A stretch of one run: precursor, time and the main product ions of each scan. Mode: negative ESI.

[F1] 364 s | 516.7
BEGIN PEAKS
126.9; 100
516.7; 86
437.7; 71
328.8; 60
435.7; 58
356.8; 53
END PEAKS

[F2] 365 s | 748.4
BEGIN PEAKS
668.5; 100
468.7; 76
126.9; 67
666.5; 39
336.8; 31
670.5; 31
470.7; 29
470.7; 26
250.8; 25
388.7; 25
466.7; 25
230.8; 25
268.8; 20
533.7; 19
670.5; 19
426.7; 19
588.6; 18
END PEAKS

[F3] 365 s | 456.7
BEGIN PEAKS
126.9; 100
END PEAKS

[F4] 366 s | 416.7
BEGIN PEAKS
126.9; 100
286.7; 8
END PEAKS

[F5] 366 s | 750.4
BEGIN PEAKS
468.7; 100
126.9; 52
668.5; 39
670.5; 36
470.7; 36
466.7; 32
250.8; 21
496.8; 19
558.6; 15
117.9; 14
214.9; 14
228.8; 13
686.5; 13
216.9; 13
END PEAKS

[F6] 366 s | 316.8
BEGIN PEAKS
126.9; 100
END PEAKS

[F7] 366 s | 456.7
BEGIN PEAKS
126.9; 100
END PEAKS

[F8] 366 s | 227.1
BEGIN PEAKS
126.9; 100
226.8; 66
120.9; 60
153.1; 51
END PEAKS

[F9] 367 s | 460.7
BEGIN PEAKS
126.9; 100
END PEAKS

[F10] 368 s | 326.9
BEGIN PEAKS
172.8; 100
END PEAKS

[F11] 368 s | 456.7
BEGIN PEAKS
165.0; 100
376.2; 100
END PEAKS

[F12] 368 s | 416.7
BEGIN PEAKS
126.9; 100
158.8; 8
END PEAKS

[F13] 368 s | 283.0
BEGIN PEAKS
128.9; 100
END PEAKS

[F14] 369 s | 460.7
BEGIN PEAKS
126.9; 100
END PEAKS

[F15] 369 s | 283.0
BEGIN PEAKS
283.0; 100
END PEAKS

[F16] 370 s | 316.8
BEGIN PEAKS
222.0; 100
END PEAKS

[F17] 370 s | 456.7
BEGIN PEAKS
126.9; 100
222.1; 35
END PEAKS

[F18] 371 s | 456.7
BEGIN PEAKS
126.9; 100
END PEAKS

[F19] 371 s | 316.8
BEGIN PEAKS
316.7; 100
END PEAKS

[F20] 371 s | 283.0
BEGIN PEAKS
128.9; 100
END PEAKS

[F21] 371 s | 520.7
BEGIN PEAKS
126.9; 100
270.8; 34
176.9; 29
284.8; 28
END PEAKS

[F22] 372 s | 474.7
BEGIN PEAKS
126.9; 100
279.1; 53
END PEAKS

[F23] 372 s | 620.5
BEGIN PEAKS
126.9; 100
254.8; 21
126.7; 19
343.8; 12
END PEAKS

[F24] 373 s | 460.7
BEGIN PEAKS
126.9; 100
352.9; 68
175.9; 65
336.8; 62
END PEAKS

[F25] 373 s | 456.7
BEGIN PEAKS
126.9; 100
END PEAKS

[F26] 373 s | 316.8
BEGIN PEAKS
126.9; 100
END PEAKS

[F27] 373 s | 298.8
BEGIN PEAKS
221.1; 100
126.9; 97
299.2; 69
195.1; 67
END PEAKS

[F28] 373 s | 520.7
BEGIN PEAKS
126.9; 100
364.7; 71
366.7; 68
298.8; 61
250.8; 47
113.0; 39
END PEAKS

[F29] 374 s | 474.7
BEGIN PEAKS
126.9; 100
END PEAKS

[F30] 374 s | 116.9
BEGIN PEAKS
116.9; 100
END PEAKS

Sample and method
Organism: Asparagopsis taxiformis
MS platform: Bruker timsTOF
Sampling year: 2022
Material: gametophyte thalli
Time: Fall
Dataset: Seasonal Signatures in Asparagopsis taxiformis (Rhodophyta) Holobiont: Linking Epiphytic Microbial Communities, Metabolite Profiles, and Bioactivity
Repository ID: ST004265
